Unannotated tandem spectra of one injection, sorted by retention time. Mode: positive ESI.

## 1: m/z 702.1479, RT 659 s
117.0959 : 7.37
175.1362 : 5.78
186.1281 : 5.62
389.2534 : 5.44
402.2627 : 6.91
409.2673 : 6.32
431.2791 : 6.29
433.2787 : 6.36
438.2894 : 9.63
447.2949 : 8.82
460.3025 : 8.05
467.3106 : 5.05
489.3264 : 5.23
491.3213 : 5.34
505.3362 : 6.98
518.3442 : 5.66
549.3609 : 6.37
563.3757 : 5.97
665.4454 : 5.53
679.4564 : 7.77
682.4636 : 8.23
702.1482 : 100.00

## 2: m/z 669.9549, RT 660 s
667.4558 : 82.23
667.7905 : 100.00
668.1246 : 60.40

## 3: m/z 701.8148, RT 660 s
115.0807 : 4.08
117.0948 : 7.87
175.1375 : 4.10
226.9541 : 3.58
389.2540 : 3.65
402.2620 : 4.24
409.2693 : 4.34
431.2828 : 4.40
433.2786 : 4.72
438.2889 : 6.28
447.2931 : 5.67
460.3029 : 5.49
489.3258 : 5.60
496.3375 : 3.83
505.3343 : 5.26
525.3503 : 3.78
549.3605 : 4.14
563.3777 : 3.83
621.4202 : 4.67
665.4474 : 4.93
679.4594 : 5.55
701.8156 : 100.00

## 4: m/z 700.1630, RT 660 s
117.0950 : 100.00
175.1369 : 78.08
375.2368 : 55.42
389.2549 : 65.92
402.2635 : 64.40
431.2821 : 79.69
433.2775 : 58.69
438.2894 : 73.73
447.2948 : 89.84
460.3026 : 65.87
467.3109 : 70.95
489.3260 : 66.41
491.3217 : 60.74
505.3390 : 75.78
518.3451 : 60.94
549.3619 : 56.05
563.3766 : 64.01
621.4210 : 70.75
665.4457 : 81.01
679.4622 : 80.86
697.1425 : 61.57
698.4548 : 68.60

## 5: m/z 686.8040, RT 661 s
117.0958 : 10.84
175.1367 : 6.91
233.1783 : 5.28
380.2441 : 7.85
389.2529 : 11.49
409.2706 : 9.19
438.2863 : 7.86
438.7915 : 4.92
447.2959 : 13.08
467.3101 : 9.63
496.3294 : 6.29
505.3365 : 11.13
563.3791 : 9.53
621.4199 : 12.11
667.4586 : 23.19
667.7917 : 19.97
668.1251 : 11.57
679.4617 : 9.48
680.4664 : 5.68
683.1353 : 6.31
683.4720 : 7.05
686.8044 : 100.00

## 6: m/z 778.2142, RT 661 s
87.0495 : 51.51
99.0851 : 73.34
115.0806 : 63.57
117.0969 : 100.00
133.0887 : 37.23
157.1273 : 42.24
175.1368 : 59.91
233.1797 : 47.78
389.2515 : 40.87
432.2744 : 59.03
438.2900 : 39.84
447.2962 : 66.99
461.2961 : 43.48
490.3220 : 42.90
505.3365 : 55.03
548.3559 : 35.42
563.3782 : 51.66
577.3786 : 38.48
774.5212 : 64.45
774.8532 : 53.56
775.1922 : 47.68
775.5281 : 45.97

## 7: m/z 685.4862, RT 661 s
117.0953 : 12.66
175.1365 : 9.53
389.2533 : 16.44
438.2879 : 13.01
447.2949 : 21.67
467.3110 : 9.79
467.8131 : 9.88
496.3313 : 12.29
505.3387 : 17.18
563.3802 : 15.86
621.4197 : 14.76
667.4597 : 13.38
667.7919 : 15.50
679.4585 : 15.15
681.9531 : 14.09
682.1320 : 58.59
682.2020 : 24.38
682.4639 : 100.00
682.7068 : 14.64
682.8015 : 52.29
683.1346 : 23.41
683.4650 : 11.08

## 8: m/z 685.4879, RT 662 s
117.0952 : 19.35
175.1364 : 18.93
380.2472 : 16.20
389.2527 : 25.37
409.2693 : 22.83
438.2900 : 21.35
447.2960 : 29.66
467.3109 : 15.86
496.3299 : 23.24
505.3359 : 28.37
525.3524 : 15.38
563.3760 : 25.61
621.4195 : 21.20
667.4532 : 22.11
667.7886 : 19.63
679.4603 : 27.93
681.9541 : 17.02
682.1328 : 48.88
682.2052 : 23.47
682.4654 : 100.00
682.8024 : 36.40
683.1366 : 24.23

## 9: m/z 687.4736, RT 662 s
117.0952 : 8.32
186.1263 : 6.92
380.2475 : 10.67
389.2526 : 11.79
409.2682 : 13.50
438.2899 : 11.85
447.2928 : 11.85
467.3114 : 14.19
467.8115 : 6.59
496.3311 : 10.60
505.3343 : 11.15
525.3524 : 8.68
563.3770 : 9.10
621.4207 : 10.48
667.4560 : 11.96
667.7925 : 13.24
668.1271 : 8.64
679.4611 : 10.88
680.4634 : 6.20
685.7088 : 6.53
685.9559 : 7.79
687.4736 : 100.00

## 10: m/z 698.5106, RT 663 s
117.0953 : 49.93
175.1365 : 55.86
389.2525 : 47.05
402.2629 : 56.98
409.2680 : 43.63
431.2812 : 56.59
433.2763 : 50.83
438.2874 : 45.34
447.2950 : 63.67
460.3010 : 61.08
489.3241 : 50.88
491.3214 : 44.75
505.3341 : 47.66
549.3628 : 45.02
563.3760 : 52.93
607.4056 : 45.41
621.4189 : 53.12
665.4449 : 54.93
679.4598 : 60.21
696.4629 : 53.47
696.7110 : 100.00
696.9634 : 63.18

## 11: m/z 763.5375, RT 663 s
99.0849 : 50.54
117.0963 : 100.00
157.1264 : 70.61
175.1358 : 72.41
186.1272 : 41.02
233.1786 : 48.93
381.2427 : 46.14
389.2530 : 42.72
391.2328 : 38.45
438.2899 : 38.26
447.2923 : 69.43
468.3116 : 46.90
505.3350 : 45.09
525.3520 : 38.79
555.3627 : 39.75
563.3724 : 49.46
623.4012 : 42.21
679.4635 : 57.28
737.5085 : 38.45
760.1776 : 69.68
760.5231 : 45.63
761.1889 : 41.55

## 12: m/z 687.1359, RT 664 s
117.0946 : 5.51
175.1354 : 4.32
233.1764 : 3.68
313.2010 : 3.62
380.2470 : 4.89
389.2507 : 7.39
409.2676 : 7.27
409.7697 : 3.39
438.2868 : 8.03
438.7922 : 4.54
447.2928 : 9.55
467.3080 : 7.93
467.8105 : 3.89
496.3284 : 6.39
505.3319 : 8.59
525.3505 : 5.14
554.3680 : 3.44
563.3737 : 7.42
621.4166 : 7.10
679.4595 : 7.90
685.4514 : 4.22
687.1367 : 100.00

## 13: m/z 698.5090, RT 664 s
117.0944 : 63.53
175.1365 : 37.38
389.2506 : 43.09
402.2596 : 52.00
409.2693 : 42.55
431.2812 : 68.46
433.2769 : 55.71
438.2894 : 50.83
447.2944 : 55.27
460.2997 : 48.44
467.3094 : 44.63
489.3234 : 37.89
491.3178 : 36.89
505.3343 : 44.97
518.3451 : 35.67
563.3776 : 39.77
607.4006 : 39.58
621.4208 : 44.04
679.4581 : 50.98
696.4591 : 62.84
696.7111 : 100.00
696.9610 : 85.35

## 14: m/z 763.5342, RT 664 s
99.0849 : 57.67
115.0792 : 44.12
117.0949 : 100.00
157.1267 : 57.18
175.1362 : 85.79
226.9535 : 43.65
233.1778 : 70.65
389.2537 : 42.90
410.2579 : 46.75
438.2860 : 50.68
439.2832 : 63.48
447.2899 : 42.43
467.3071 : 52.69
468.3008 : 41.87
497.3261 : 55.62
505.3316 : 57.86
563.3744 : 59.57
621.4135 : 55.52
679.4557 : 61.52
737.5012 : 63.43
760.1783 : 53.22
760.5157 : 62.55

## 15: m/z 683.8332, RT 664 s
117.0953 : 61.04
175.1359 : 53.12
186.1275 : 43.75
313.2007 : 38.55
380.2465 : 60.06
389.2518 : 87.70
409.2681 : 75.54
438.2884 : 83.84
438.7892 : 36.52
447.2938 : 100.00
467.3088 : 87.35
467.8104 : 41.92
496.3311 : 63.96
505.3334 : 73.54
525.3489 : 42.92
554.3723 : 36.16
563.3763 : 76.90
621.4155 : 75.39
679.4584 : 91.65
680.4599 : 37.65
682.1285 : 58.15
682.1960 : 42.70

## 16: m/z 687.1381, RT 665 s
117.0954 : 5.89
175.1370 : 4.65
380.2482 : 5.96
389.2534 : 8.53
409.2689 : 8.08
409.7707 : 3.67
438.2899 : 8.41
438.7920 : 4.32
447.2948 : 9.64
467.3105 : 8.60
467.8125 : 4.21
496.3318 : 5.89
496.8337 : 3.62
505.3353 : 7.42
525.3531 : 4.84
554.3733 : 3.32
563.3764 : 7.34
621.4166 : 7.75
679.4596 : 8.72
680.4665 : 3.24
685.4547 : 4.97
687.1386 : 100.00

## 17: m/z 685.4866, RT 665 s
117.0955 : 61.28
175.1364 : 52.73
233.1793 : 30.76
313.2010 : 32.25
380.2481 : 43.77
389.2513 : 72.07
409.2685 : 59.38
409.7703 : 30.03
438.2908 : 67.63
438.7943 : 42.58
447.2941 : 100.00
467.3118 : 57.52
467.8108 : 34.99
496.3315 : 46.26
496.8341 : 37.01
505.3343 : 72.46
525.3532 : 44.43
563.3775 : 72.75
621.4178 : 76.46
679.4600 : 77.54
680.4617 : 28.71
682.4614 : 43.48

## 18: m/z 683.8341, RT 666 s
117.0954 : 50.59
175.1368 : 42.68
371.2431 : 30.76
380.2485 : 54.54
389.2525 : 87.01
409.2692 : 76.51
409.7708 : 33.84
438.2900 : 100.00
438.7909 : 40.75
447.2926 : 92.19
467.3096 : 71.92
467.8133 : 35.50
496.3314 : 60.11
496.8336 : 29.69
505.3351 : 71.63
525.3509 : 52.34
554.3743 : 31.10
563.3766 : 71.78
621.4178 : 79.35
679.4630 : 79.00
680.4637 : 35.84
682.1308 : 29.00

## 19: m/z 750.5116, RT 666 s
99.0848 : 3.38
117.0955 : 4.52
175.1367 : 3.61
380.2439 : 3.30
389.2513 : 4.20
409.2698 : 3.52
417.2651 : 3.85
438.2876 : 3.55
446.2873 : 5.98
447.2939 : 5.17
453.2973 : 3.55
467.3112 : 3.86
475.3090 : 4.36
504.3294 : 4.79
505.3333 : 3.96
525.3511 : 3.11
533.3494 : 4.27
563.3739 : 3.16
621.4211 : 3.59
679.4628 : 3.66
737.5013 : 4.20
750.5125 : 100.00

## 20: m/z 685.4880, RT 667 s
117.0954 : 62.35
175.1362 : 45.24
186.1281 : 32.18
313.2021 : 30.83
380.2485 : 50.54
389.2539 : 74.46
409.2699 : 70.65
438.2916 : 72.85
438.7934 : 40.33
447.2951 : 100.00
467.3111 : 65.48
467.8134 : 37.13
496.3326 : 52.64
496.8333 : 37.40
505.3378 : 95.41
525.3535 : 45.65
554.3749 : 36.94
563.3783 : 74.76
621.4205 : 81.93
622.4235 : 33.40
679.4637 : 98.14
680.4647 : 33.28

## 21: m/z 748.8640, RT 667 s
115.0807 : 46.75
117.0954 : 71.34
157.1252 : 44.95
175.1374 : 100.00
389.2546 : 47.07
405.2462 : 48.73
409.2662 : 44.78
417.2657 : 43.36
438.2889 : 48.58
446.2877 : 51.81
447.2985 : 90.67
463.2942 : 40.82
467.3113 : 41.06
475.3113 : 78.96
505.3384 : 51.66
563.3831 : 64.40
621.4238 : 58.84
679.4642 : 57.18
695.4528 : 54.98
737.5030 : 47.46
745.5116 : 56.35
745.8414 : 62.74

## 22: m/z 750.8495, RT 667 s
99.0841 : 4.60
117.0962 : 7.16
175.1367 : 7.03
388.2452 : 5.33
389.2534 : 5.06
409.2711 : 5.82
417.2670 : 6.25
438.2920 : 4.25
446.2911 : 7.85
447.2944 : 5.38
453.2951 : 4.73
467.3135 : 5.33
475.3101 : 6.05
504.3299 : 5.84
505.3351 : 5.38
533.3511 : 4.98
562.3736 : 4.55
563.3793 : 5.60
621.4176 : 5.48
679.4620 : 4.69
737.5057 : 4.57
750.8486 : 100.00

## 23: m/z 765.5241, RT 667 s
99.0857 : 5.67
117.0954 : 7.57
175.1371 : 5.60
380.2496 : 5.51
381.2386 : 4.53
389.2525 : 5.02
410.2618 : 6.04
438.2929 : 6.57
439.2835 : 6.48
447.2970 : 5.79
467.3091 : 6.73
468.3057 : 5.13
497.3212 : 7.46
505.3350 : 4.77
525.3530 : 4.90
526.3463 : 7.80
584.3789 : 4.97
621.4167 : 6.33
679.4611 : 4.78
737.4994 : 4.76
739.4890 : 4.58
765.5239 : 100.00

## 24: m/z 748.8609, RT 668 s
99.0852 : 52.83
117.0949 : 100.00
157.1262 : 60.30
175.1361 : 88.53
186.1269 : 52.44
233.1771 : 54.98
389.2502 : 59.91
417.2680 : 54.35
438.2891 : 57.18
446.2870 : 72.31
447.2948 : 84.72
467.3092 : 62.74
475.3086 : 71.19
496.3313 : 61.13
504.3293 : 61.72
505.3357 : 65.43
533.3484 : 66.70
563.3749 : 77.39
579.3724 : 54.83
621.4178 : 56.10
679.4600 : 70.17
737.5051 : 58.45

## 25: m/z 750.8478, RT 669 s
117.0944 : 5.25
175.1358 : 4.27
389.2489 : 5.20
405.2486 : 4.48
409.2681 : 4.30
417.2673 : 5.14
438.2896 : 5.39
446.2854 : 7.21
447.2923 : 6.71
467.3103 : 5.19
475.3074 : 7.76
496.3348 : 4.76
504.3287 : 5.08
504.8346 : 4.23
505.3345 : 7.15
562.3721 : 5.56
563.3759 : 4.96
621.4196 : 4.58
679.4562 : 4.45
695.4542 : 4.20
737.5023 : 6.55
750.8475 : 100.00

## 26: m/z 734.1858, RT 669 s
117.0954 : 100.00
157.1087 : 50.29
175.1355 : 54.49
233.1800 : 43.95
389.2548 : 62.40
409.2701 : 51.37
424.2744 : 44.14
438.2906 : 49.80
447.2941 : 71.97
453.2973 : 81.25
482.3144 : 57.81
505.3390 : 64.45
535.3434 : 45.70
621.4186 : 65.04
679.4612 : 44.53
686.8069 : 57.32
687.1370 : 60.55
687.4727 : 44.92
709.4714 : 44.63
730.8315 : 85.94
731.1677 : 84.96
731.4993 : 89.75

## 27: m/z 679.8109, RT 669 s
87.0488 : 22.05
117.0953 : 70.31
157.1070 : 27.95
157.1259 : 27.34
175.1365 : 58.98
186.1268 : 23.94
233.1763 : 36.89
313.2020 : 27.76
371.2423 : 25.66
380.2476 : 45.34
389.2531 : 66.16
409.2704 : 55.37
438.2880 : 50.83
447.2936 : 100.00
467.3131 : 46.95
496.3314 : 39.70
505.3359 : 90.09
525.3523 : 25.32
563.3753 : 66.36
621.4195 : 63.53
622.4224 : 25.59
677.4097 : 40.99

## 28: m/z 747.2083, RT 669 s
117.0953 : 100.00
157.1259 : 49.17
175.1366 : 65.33
388.2433 : 44.65
409.2710 : 57.91
417.2662 : 56.49
438.2909 : 68.16
446.2883 : 73.54
447.2922 : 71.58
463.2870 : 58.40
467.3104 : 44.95
475.3064 : 60.55
496.3307 : 43.82
504.3313 : 59.81
505.3342 : 78.71
533.3510 : 56.01
562.3706 : 48.29
563.3738 : 61.04
621.4168 : 47.24
679.4601 : 85.40
737.5046 : 57.52
745.1699 : 56.25

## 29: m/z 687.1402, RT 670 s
117.0958 : 4.91
175.1368 : 2.93
186.1279 : 3.33
313.2017 : 3.28
380.2488 : 4.75
389.2542 : 5.74
409.2697 : 6.19
409.7716 : 2.91
438.2906 : 7.13
438.7917 : 3.16
447.2951 : 7.60
467.3108 : 6.29
467.8129 : 3.69
496.3325 : 5.40
496.8348 : 3.12
505.3357 : 6.38
525.3527 : 4.14
563.3782 : 5.64
621.4193 : 6.41
679.4626 : 7.57
685.4555 : 4.20
687.1402 : 100.00

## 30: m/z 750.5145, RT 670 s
99.0857 : 3.08
117.0950 : 5.79
175.1372 : 3.73
388.2434 : 3.69
389.2511 : 3.60
409.2697 : 3.73
417.2668 : 3.11
438.2891 : 3.71
446.2896 : 6.12
447.2955 : 5.88
467.3084 : 3.98
475.3078 : 5.90
496.3321 : 3.48
504.3284 : 4.90
505.3361 : 5.09
533.3484 : 3.89
563.3794 : 4.33
621.4251 : 3.80
637.4150 : 3.19
679.4669 : 3.37
737.5029 : 3.87
750.5142 : 100.00

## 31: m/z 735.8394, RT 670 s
99.0862 : 3.84
117.0954 : 5.89
175.1366 : 3.95
389.2545 : 4.36
395.2534 : 4.30
409.2710 : 4.13
419.2629 : 4.12
424.2773 : 5.06
438.2909 : 5.77
447.2964 : 4.42
453.2971 : 6.44
467.3110 : 4.21
477.3060 : 3.74
482.3186 : 3.80
505.3365 : 4.58
511.3392 : 4.26
535.3477 : 3.81
563.3774 : 3.93
621.4194 : 3.51
679.4648 : 4.10
709.4725 : 4.28
735.8395 : 100.00

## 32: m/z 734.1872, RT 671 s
117.0953 : 100.00
175.1375 : 95.65
389.2536 : 57.32
419.2649 : 65.19
424.2741 : 56.98
438.2913 : 58.98
447.2967 : 76.07
453.2977 : 66.60
467.3127 : 58.45
477.3064 : 56.01
482.3171 : 56.84
496.3338 : 56.49
505.3333 : 56.64
511.3401 : 51.71
540.3573 : 51.90
563.3773 : 61.13
593.3895 : 62.35
621.4203 : 58.20
679.4620 : 62.45
687.1390 : 65.09
709.4739 : 58.84
731.1649 : 51.12

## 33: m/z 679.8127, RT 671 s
87.0499 : 20.57
115.0803 : 24.06
117.0956 : 65.67
157.1261 : 33.74
175.1366 : 52.34
233.1770 : 38.11
313.1999 : 24.43
331.2117 : 22.12
351.2303 : 20.40
380.2505 : 26.29
389.2513 : 54.54
409.2708 : 47.19
438.2931 : 73.14
447.2950 : 100.00
467.3105 : 49.95
496.3303 : 40.62
505.3369 : 74.07
525.3536 : 35.57
554.3772 : 20.02
563.3801 : 65.92
621.4197 : 73.97
677.4116 : 47.88

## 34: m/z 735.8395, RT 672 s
117.0959 : 5.86
175.1372 : 4.32
389.2549 : 4.21
395.2564 : 4.71
409.2711 : 3.85
424.2746 : 4.37
438.2900 : 3.43
447.2960 : 5.41
453.2966 : 6.49
467.3092 : 4.28
477.3063 : 3.10
482.3194 : 4.99
505.3386 : 4.39
511.3380 : 3.97
540.3587 : 3.83
563.3793 : 3.51
569.3820 : 3.31
621.4185 : 3.84
651.4327 : 3.78
679.4615 : 5.41
709.4724 : 3.32
735.8392 : 100.00

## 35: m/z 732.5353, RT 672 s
117.0964 : 88.18
175.1367 : 93.12
361.2220 : 56.88
389.2543 : 80.18
395.2547 : 75.93
409.2704 : 77.49
419.2621 : 71.04
424.2767 : 66.02
438.2917 : 70.36
447.2966 : 71.14
453.2982 : 99.46
467.3112 : 62.16
482.3142 : 75.20
496.3303 : 61.72
505.3396 : 69.04
511.3365 : 81.74
511.8411 : 66.50
540.3615 : 66.06
569.3806 : 70.02
621.4186 : 87.30
651.4312 : 58.94
679.4639 : 100.00

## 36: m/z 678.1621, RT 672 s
117.0955 : 19.80
175.1356 : 18.30
351.2287 : 10.97
380.2484 : 15.95
389.2528 : 20.21
409.2704 : 16.78
438.2929 : 24.15
438.7872 : 12.21
447.2977 : 28.59
467.3137 : 20.87
496.3320 : 14.87
505.3396 : 21.36
525.3505 : 13.62
563.3799 : 18.71
621.4196 : 15.80
663.4481 : 10.97
674.4501 : 13.44
674.7026 : 100.00
674.9547 : 83.35
675.2025 : 64.01
675.4553 : 30.22
675.7101 : 10.68

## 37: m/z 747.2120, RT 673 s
117.0953 : 88.62
133.0901 : 54.35
157.1281 : 54.79
175.1374 : 100.00
389.2510 : 64.94
409.2668 : 71.39
417.2686 : 73.05
438.2879 : 59.77
446.2916 : 68.65
447.2955 : 86.82
467.3111 : 68.55
475.3078 : 64.50
504.3280 : 81.74
505.3362 : 66.75
525.3557 : 58.98
533.3503 : 84.67
621.4211 : 71.92
679.4634 : 78.22
737.5065 : 77.34
744.2435 : 71.14
744.4924 : 75.44
744.8318 : 73.49

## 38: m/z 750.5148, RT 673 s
117.0954 : 4.85
175.1366 : 3.91
380.2492 : 3.08
389.2531 : 4.32
409.2707 : 4.60
417.2699 : 4.38
438.2908 : 4.13
446.2882 : 4.38
447.2932 : 6.62
467.3118 : 3.16
475.3079 : 4.33
504.3315 : 4.86
505.3352 : 4.91
533.3502 : 3.99
562.3708 : 3.33
563.3737 : 3.93
591.3926 : 2.98
621.4191 : 4.05
679.4648 : 4.78
695.4561 : 3.47
737.5007 : 4.75
750.5140 : 100.00

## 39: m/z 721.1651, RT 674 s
117.0954 : 8.11
175.1376 : 4.29
380.2501 : 4.65
402.2616 : 5.28
409.2692 : 5.88
431.2782 : 4.92
433.2765 : 5.20
438.2905 : 4.67
447.2939 : 4.27
460.3008 : 4.15
467.3111 : 7.39
489.3216 : 6.93
491.3215 : 4.70
496.3309 : 5.25
518.3459 : 4.37
621.4196 : 5.47
665.4489 : 4.38
679.4615 : 5.17
701.4827 : 7.74
701.8151 : 7.29
718.7321 : 4.89
721.1621 : 100.00

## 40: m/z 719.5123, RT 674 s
117.0949 : 79.30
157.1275 : 36.99
175.1372 : 42.53
233.1757 : 36.79
375.2358 : 50.10
380.2496 : 52.15
438.2942 : 43.43
447.2936 : 51.22
460.3058 : 45.39
467.3113 : 42.41
491.3238 : 51.51
505.3350 : 39.36
549.3599 : 45.80
563.3809 : 49.07
607.4006 : 52.34
679.4586 : 45.90
701.4800 : 52.25
701.8212 : 40.48
716.1541 : 79.30
716.4955 : 100.00
716.8284 : 85.45
717.1614 : 39.87

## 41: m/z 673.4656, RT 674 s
108.0920 : 34.86
115.0799 : 41.85
117.0949 : 53.22
157.1258 : 59.28
175.1349 : 49.00
233.1793 : 38.53
389.2458 : 52.64
403.2454 : 30.27
431.2739 : 47.90
447.2943 : 51.76
505.3328 : 52.10
533.3463 : 38.35
548.3607 : 35.23
555.3608 : 31.74
563.3663 : 38.16
585.3779 : 31.01
621.4142 : 57.08
669.9412 : 100.00
670.4481 : 80.18
670.9404 : 70.65
671.1973 : 50.63
671.4549 : 63.87

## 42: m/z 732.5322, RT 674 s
117.0953 : 85.74
157.1261 : 58.35
175.1368 : 75.29
366.2315 : 55.76
389.2519 : 55.57
395.2547 : 64.16
409.2712 : 65.72
419.2652 : 54.15
424.2754 : 85.74
438.2925 : 84.57
447.2940 : 82.52
453.2961 : 84.28
467.3113 : 69.82
477.3078 : 60.25
482.3174 : 100.00
496.3344 : 60.45
505.3398 : 75.29
563.3792 : 60.25
621.4281 : 53.08
651.4312 : 56.79
679.4615 : 90.19
709.4725 : 51.51

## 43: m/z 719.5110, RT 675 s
117.0954 : 100.00
175.1365 : 53.03
373.2386 : 46.83
389.2529 : 55.22
402.2640 : 46.09
409.2690 : 58.15
433.2769 : 65.82
438.2873 : 65.33
447.2924 : 62.30
460.3018 : 52.59
467.3109 : 42.99
489.8258 : 43.07
491.3182 : 42.68
496.3293 : 45.61
549.3605 : 45.29
563.3770 : 48.36
607.4028 : 49.58
665.4447 : 42.43
679.4597 : 58.89
716.1563 : 53.27
716.4835 : 60.74
716.8226 : 44.56

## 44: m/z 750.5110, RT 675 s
99.0854 : 2.97
117.0948 : 5.91
175.1365 : 5.24
186.1277 : 2.99
380.2468 : 3.51
388.2458 : 3.60
389.2550 : 3.09
405.2473 : 3.17
417.2653 : 3.02
438.2889 : 4.46
446.2838 : 2.82
447.2913 : 4.49
463.2900 : 3.38
467.8149 : 3.43
475.3063 : 3.49
504.3277 : 4.50
505.3304 : 4.23
533.3525 : 5.18
621.4169 : 3.52
679.4619 : 4.30
737.4957 : 3.95
750.5120 : 100.00

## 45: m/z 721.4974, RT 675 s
117.0955 : 6.97
157.1256 : 4.80
175.1381 : 4.88
389.2510 : 5.89
402.2601 : 5.55
409.2684 : 5.94
431.2805 : 9.72
433.2814 : 6.23
438.2906 : 7.46
447.2964 : 7.43
460.3029 : 6.41
467.3126 : 8.03
489.3268 : 9.32
496.3305 : 4.73
505.3336 : 6.52
518.3474 : 6.38
547.3705 : 5.34
563.3732 : 6.05
621.4191 : 5.02
665.4397 : 5.01
679.4545 : 6.09
721.4956 : 100.00

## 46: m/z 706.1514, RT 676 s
87.0496 : 8.14
117.0954 : 7.47
226.9549 : 6.51
380.2499 : 9.09
389.2497 : 11.95
409.2695 : 10.17
438.2897 : 13.56
447.2939 : 11.75
467.3080 : 10.02
467.8140 : 8.09
496.3312 : 10.18
505.3350 : 9.73
563.3741 : 7.22
621.4167 : 10.98
679.4599 : 10.86
686.8049 : 27.20
687.1393 : 26.23
687.4747 : 20.20
687.8039 : 8.13
702.4853 : 11.74
702.8226 : 6.41
706.1496 : 100.00

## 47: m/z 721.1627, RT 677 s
117.0958 : 4.63
175.1373 : 3.51
375.2360 : 3.39
380.2501 : 3.71
389.2521 : 4.37
402.2645 : 3.88
409.2704 : 4.49
431.2819 : 4.93
433.2792 : 4.32
438.2895 : 5.47
447.2958 : 5.32
460.3051 : 6.23
467.3136 : 4.93
489.3233 : 5.24
491.3175 : 4.91
496.3344 : 3.83
505.3393 : 3.58
607.4044 : 3.40
621.4219 : 3.98
665.4438 : 3.83
679.4617 : 4.26
721.1630 : 100.00

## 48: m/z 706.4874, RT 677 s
117.0957 : 6.40
175.1371 : 5.13
380.2484 : 6.54
389.2528 : 6.99
409.2708 : 6.53
438.2906 : 6.74
447.2950 : 10.52
467.3120 : 7.84
467.8120 : 5.37
496.3333 : 6.33
496.8352 : 4.49
505.3346 : 7.03
525.3492 : 6.58
525.8524 : 4.08
554.3766 : 4.02
563.3750 : 7.14
621.4208 : 8.30
679.4612 : 6.49
686.8066 : 15.23
687.1417 : 11.32
687.4755 : 7.50
706.4879 : 100.00

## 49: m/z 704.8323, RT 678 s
117.0955 : 26.22
175.1375 : 24.45
226.9558 : 19.25
313.2013 : 15.34
380.2485 : 20.85
389.2532 : 26.05
409.2704 : 24.00
438.2909 : 33.28
447.2940 : 33.76
467.3127 : 32.62
496.3323 : 24.99
505.3386 : 26.07
525.3522 : 16.85
563.3779 : 34.06
621.4186 : 24.61
679.4615 : 25.27
686.8047 : 34.18
687.1420 : 25.46
701.4808 : 63.96
701.8162 : 100.00
702.1503 : 63.87
702.4817 : 28.05

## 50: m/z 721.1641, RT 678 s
117.0954 : 6.18
175.1359 : 3.80
375.2369 : 3.70
380.2510 : 3.36
402.2619 : 3.43
409.2702 : 3.95
431.2835 : 5.72
433.2784 : 4.62
438.2891 : 4.48
447.2967 : 5.08
460.3055 : 5.48
467.3122 : 4.46
489.3230 : 4.55
496.3302 : 4.22
505.3391 : 3.62
518.3475 : 3.91
563.3805 : 3.57
607.4030 : 3.71
621.4216 : 4.29
665.4474 : 4.29
679.4635 : 3.64
721.1635 : 100.00

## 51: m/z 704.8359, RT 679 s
117.0960 : 53.03
175.1362 : 37.06
226.9546 : 34.69
313.2001 : 29.86
380.2477 : 32.71
389.2523 : 54.93
409.2694 : 42.50
438.2910 : 48.02
447.2948 : 69.97
467.3120 : 48.02
496.3343 : 45.92
505.3364 : 66.80
525.3537 : 46.09
554.3790 : 30.10
563.3798 : 48.66
621.4205 : 45.17
679.4617 : 62.70
686.8088 : 33.89
701.4822 : 58.30
701.8161 : 100.00
702.1528 : 71.83
702.4833 : 35.16

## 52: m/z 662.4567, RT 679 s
87.0487 : 48.61
117.0962 : 83.06
144.0836 : 41.24
175.1373 : 49.54
177.1170 : 55.37
226.9545 : 89.55
419.2638 : 68.60
447.2974 : 52.00
454.7848 : 45.53
476.2971 : 41.85
489.3252 : 52.93
496.3236 : 66.16
526.3460 : 100.00
555.3635 : 48.32
563.3651 : 46.78
623.4022 : 47.07
641.9324 : 75.98
642.4302 : 50.15
653.4175 : 42.77
659.6744 : 40.62
659.9431 : 83.40
660.1846 : 41.24

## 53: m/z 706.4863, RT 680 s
117.0957 : 4.83
175.1371 : 3.31
186.1283 : 3.53
380.2489 : 5.52
389.2547 : 6.66
409.2697 : 7.40
409.7710 : 3.99
438.2909 : 8.04
438.7912 : 4.52
447.2948 : 7.82
467.3107 : 7.29
467.8120 : 5.25
496.3324 : 6.42
496.8360 : 3.18
505.3374 : 6.00
525.3525 : 5.17
525.8563 : 3.25
563.3793 : 5.17
621.4195 : 6.32
679.4608 : 6.53
680.4627 : 3.11
706.4872 : 100.00

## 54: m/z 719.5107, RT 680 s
117.0955 : 97.17
175.1374 : 78.76
373.2401 : 49.29
380.2483 : 56.45
389.2511 : 53.03
402.2611 : 74.56
431.2814 : 64.89
431.7846 : 45.90
433.2788 : 60.74
438.2903 : 81.84
447.2959 : 100.00
460.3040 : 61.62
467.3098 : 58.98
489.3239 : 69.68
496.3362 : 58.01
505.3360 : 71.92
518.3454 : 59.23
549.3616 : 48.80
607.4052 : 59.38
621.4171 : 71.14
665.4468 : 58.79
679.4610 : 70.70

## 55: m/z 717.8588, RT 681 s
117.0962 : 77.25
175.1364 : 58.30
373.2418 : 49.22
375.2380 : 56.59
389.2541 : 52.39
402.2615 : 58.69
409.2714 : 79.15
431.2837 : 71.97
433.2777 : 64.70
438.2911 : 64.16
447.2942 : 75.88
460.3045 : 100.00
467.3116 : 64.55
489.3242 : 85.64
496.3367 : 54.59
518.3455 : 64.06
525.3533 : 55.27
547.3660 : 50.83
607.4007 : 52.88
621.4203 : 50.83
665.4484 : 54.00
679.4593 : 50.10

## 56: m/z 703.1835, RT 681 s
117.0959 : 60.11
175.1365 : 44.90
233.1797 : 35.23
380.2479 : 55.22
389.2539 : 68.70
409.2696 : 100.00
438.2910 : 80.91
447.2943 : 79.30
467.3106 : 73.63
467.8120 : 42.77
496.3316 : 67.72
496.8348 : 33.47
505.3356 : 70.95
525.3535 : 64.06
554.3721 : 34.13
563.3763 : 59.03
621.4185 : 63.18
679.4602 : 68.26
699.9660 : 34.06
700.2209 : 51.61
700.4700 : 40.97
701.4823 : 37.65

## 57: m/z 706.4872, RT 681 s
117.0962 : 4.88
175.1365 : 3.88
351.2267 : 3.03
380.2487 : 5.55
389.2544 : 6.82
409.2692 : 7.45
409.7729 : 3.26
438.2906 : 9.14
438.7933 : 4.10
447.2939 : 8.09
467.3112 : 7.54
467.8130 : 3.76
496.3334 : 7.38
496.8359 : 4.51
505.3363 : 5.81
525.3542 : 4.74
525.8541 : 3.34
554.3735 : 3.33
563.3786 : 6.75
621.4188 : 6.37
679.4599 : 7.37
706.4866 : 100.00

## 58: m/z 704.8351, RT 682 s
117.0959 : 67.09
175.1365 : 48.02
233.1781 : 40.36
380.2495 : 49.73
389.2515 : 74.07
409.2708 : 79.44
409.7718 : 34.40
438.2904 : 78.22
438.7927 : 39.26
447.2949 : 100.00
467.3115 : 88.72
467.8127 : 40.70
496.3328 : 71.68
496.8347 : 39.43
505.3352 : 82.08
525.3517 : 63.23
554.3750 : 42.19
563.3773 : 60.74
621.4197 : 75.20
679.4631 : 91.21
680.4661 : 31.84
701.8168 : 31.57

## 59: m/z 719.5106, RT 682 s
117.0952 : 93.51
175.1366 : 88.72
233.1786 : 59.81
389.2527 : 67.68
409.2685 : 70.41
431.2841 : 74.76
433.2803 : 87.45
438.2899 : 73.10
447.2976 : 86.04
460.3031 : 100.00
467.3128 : 80.22
489.3252 : 88.28
491.3205 : 81.25
496.3355 : 87.30
505.3352 : 82.47
518.3498 : 67.43
547.3618 : 62.16
549.3651 : 61.23
563.3757 : 76.86
621.4167 : 76.46
665.4457 : 63.04
679.4626 : 84.03

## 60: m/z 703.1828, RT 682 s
117.0952 : 47.31
175.1373 : 37.40
186.1282 : 31.54
380.2473 : 41.94
389.2542 : 88.04
409.2690 : 62.55
438.2908 : 90.33
438.7918 : 33.01
447.2945 : 100.00
467.3116 : 83.98
467.8126 : 42.04
496.3332 : 66.50
496.8353 : 31.88
505.3366 : 74.17
525.3531 : 49.71
554.3729 : 35.55
563.3786 : 55.37
621.4182 : 64.21
679.4618 : 73.05
699.9665 : 36.16
700.2198 : 66.31
700.4681 : 42.36

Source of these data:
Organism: Mus musculus
Mass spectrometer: impact
Preparation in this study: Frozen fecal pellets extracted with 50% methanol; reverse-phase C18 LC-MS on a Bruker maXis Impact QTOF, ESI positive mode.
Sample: infection phase: post; method: LC-MS C18 positive ESI, maXis Impact; material: feces; latitude and longitude as deposited: 32.84 N, 117.26 W; health: healthy; time: day 10 post-infection; treatment: uninfected control; extract: 50% methanol
MassIVE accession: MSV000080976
